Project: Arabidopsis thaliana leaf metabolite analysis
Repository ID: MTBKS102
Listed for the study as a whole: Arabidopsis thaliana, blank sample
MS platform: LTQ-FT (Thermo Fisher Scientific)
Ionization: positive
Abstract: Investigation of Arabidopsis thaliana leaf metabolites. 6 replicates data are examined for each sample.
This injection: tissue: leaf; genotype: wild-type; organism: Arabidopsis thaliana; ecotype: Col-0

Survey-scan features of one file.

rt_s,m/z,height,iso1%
2321,1147.566,3.9e4,-
2322,1120.731,2.3e4,-
2323,1140.653,3.4e4,-
2330,546.327,4.0e4,-
2330,511.290,2.2e4,-
2330,378.039,1.6e4,-
2330,308.003,1.3e4,-
2330,610.294,1.0e4,-
2332,609.263,1.2e4,-
2334,235.182,3.5e4,-
2337,379.038,2.2e4,-
2338,309.004,1.9e4,-
2338,376.041,1.6e4,-
2338,447.251,1.2e4,-
2339,1130.569,1.9e4,-
2340,1123.777,1.2e4,-
2341,482.223,4.6e4,-
2341,540.947,2.5e4,-
2342,311.001,1.9e4,-
2342,271.188,8.5e3,-
2344,249.206,1.5e4,-
2346,1253.528,1.4e4,-
2347,311.995,3.5e4,-
2347,1144.575,2.9e4,-
2348,236.184,3.6e4,-
2348,953.432,2.1e4,-
2349,811.919,2.8e4,-
2349,1174.559,1.9e4,-
2349,1123.755,1.2e4,-
2349,1101.643,1.2e4,-
2349,307.996,1.0e4,-
2352,367.248,4.1e4,-
2352,1120.729,2.1e4,-
2353,529.301,4.4e4,-
2354,546.327,3.7e4,-
2354,376.042,1.7e4,-
2355,482.223,3.1e4,-
2355,377.041,2.1e4,-
2355,611.288,1.2e4,-
2356,378.039,1.5e4,-
2357,1146.563,3.9e4,64
2359,1174.593,3.4e4,66
2359,249.206,1.3e4,-
2363,1160.578,4.3e4,58
2364,235.177,2.1e4,-
2365,447.250,1.6e4,-
2365,1101.643,9.9e3,-
2366,1082.546,4.4e4,64
2367,540.946,1.6e4,-
2368,1174.561,1.7e4,-
2368,308.003,1.4e4,-
2373,811.919,2.5e4,-
2374,1174.592,2.6e4,-
2374,309.993,7.0e3,-
2378,1125.630,1.4e4,-
2380,607.265,1.9e4,-
2380,447.251,1.5e4,-
2380,810.386,9.0e3,-
2380,540.947,2.5e4,-
2380,1146.563,2.1e4,64
2382,309.004,1.3e4,-
2383,1174.559,3.7e4,71
2384,1120.728,1.1e4,-
2386,236.184,3.5e4,-
2388,376.042,1.6e4,-
2388,307.996,7.9e3,-
2392,271.188,1.2e4,-
2393,1175.599,1.4e4,-
2395,1043.012,2.6e4,-
2395,1216.567,2.6e4,-
2395,377.041,2.5e4,-
2395,1120.730,2.1e4,-
2395,310.000,1.9e4,-
2396,946.413,3.2e4,-
2396,967.333,3.0e4,-
2396,447.186,2.3e4,-
2396,335.061,2.1e4,-
2396,1101.647,1.2e4,-
2397,380.032,4.1e4,-
2397,1217.572,1.9e4,-
2400,609.263,1.3e4,-
2402,607.265,1.4e4,-
2406,236.184,2.7e4,-
2407,1158.590,1.1e4,-
2407,1101.644,1.1e4,-
2408,1202.589,2.0e4,-
2412,376.031,9.1e3,-
2413,1160.577,2.5e4,-
2418,1184.578,2.5e4,100
2418,307.995,9.5e3,-
2419,447.250,1.4e4,-
2419,1101.643,1.1e4,-
2420,1161.581,1.5e4,-
2422,236.184,2.9e4,-
2422,609.264,1.0e4,-
2424,309.004,1.4e4,-
2431,236.184,3.5e4,-
2433,496.238,1.5e4,-
2435,311.001,1.7e4,-
2436,378.039,1.5e4,-
2436,309.993,9.9e3,-
2437,1101.644,2.1e4,-
2437,810.386,9.6e3,121
2438,1120.729,2.2e4,-
2438,611.288,1.1e4,-
2438,311.998,9.1e3,-
2439,1253.529,1.6e4,-
2441,1188.573,3.7e4,61
2444,1160.578,2.5e4,-
2445,309.004,1.8e4,-
2446,607.265,1.4e4,-
2448,271.188,2.2e4,-
2448,1120.728,1.9e4,-
2455,1253.533,1.0e4,-
2456,833.466,2.1e4,-
2457,496.239,3.1e4,-
2458,828.510,2.0e4,-
2461,378.039,1.6e4,-
2463,236.184,3.0e4,-
2464,540.946,2.1e4,-
2466,311.995,4.3e4,-
2468,311.001,2.0e4,-
2468,1125.631,1.4e4,-
2468,611.287,1.1e4,-
2471,1216.605,2.4e4,-
2471,1120.728,1.6e4,-
2472,1253.529,1.4e4,-
2474,310.000,1.7e4,-
2478,236.184,3.3e4,-
2478,378.039,1.0e4,-
2478,1101.642,1.0e4,-
2480,376.042,1.7e4,-
2480,234.097,1.5e4,-
2481,307.996,1.0e4,-
2482,810.386,8.9e3,-
2484,234.099,1.7e4,-
2488,309.004,1.7e4,-
2488,309.993,1.0e4,-
2488,811.920,2.3e4,-
2490,609.263,1.2e4,-
2491,236.185,2.2e4,-
2494,607.265,1.4e4,-
2498,378.039,1.3e4,-
2502,311.995,3.9e4,-
2503,236.184,3.1e4,-
2503,379.038,1.9e4,-
2506,719.361,1.1e4,-
2508,609.290,2.1e4,-
2508,309.004,1.8e4,-
2508,235.184,1.0e4,-
2508,955.618,2.2e4,-
2508,309.993,1.3e4,-
2510,376.042,1.8e4,-
2511,378.028,1.2e4,-
2511,609.263,1.1e4,-
2513,955.619,2.8e4,-
2514,1101.645,1.1e4,-
2517,540.947,2.6e4,-
2517,376.031,7.2e3,-
2518,236.184,3.9e4,-
2519,311.995,3.5e4,-
2522,849.460,2.0e4,-
2528,378.039,1.8e4,-
2528,236.184,2.1e4,-
2531,611.288,1.4e4,-
2532,271.188,1.4e4,-
2532,1127.692,1.4e4,-
2533,307.996,7.6e3,-
2537,235.178,2.0e4,-
2537,309.004,1.4e4,-
2540,1101.643,8.7e3,-
2541,311.995,3.5e4,-
2542,810.887,9.0e3,-
2544,376.042,2.0e4,-
2549,409.162,1.4e4,-
2552,609.263,1.4e4,-
2553,271.188,1.3e4,-
2554,629.405,2.8e4,-
2554,809.468,1.7e4,-
2554,309.993,9.6e3,-
2555,773.447,2.2e4,-
2555,307.996,8.1e3,-
2555,1123.579,8.0e3,-
2556,832.453,3.4e4,-
2556,1101.643,8.3e3,-
2558,849.460,1.8e4,-
2558,378.039,1.3e4,-
2559,236.184,3.1e4,-
2561,893.487,2.4e4,-
2562,540.947,2.4e4,-
2563,613.492,5.5e3,-
2567,307.996,9.0e3,-
2568,310.000,2.0e4,-
2570,1120.729,1.8e4,-
2570,611.287,1.7e4,-
2572,609.264,1.0e4,-
2572,1123.779,9.7e3,-
2574,1109.661,1.3e4,-
2579,811.919,2.1e4,-
2579,1123.814,7.1e3,-
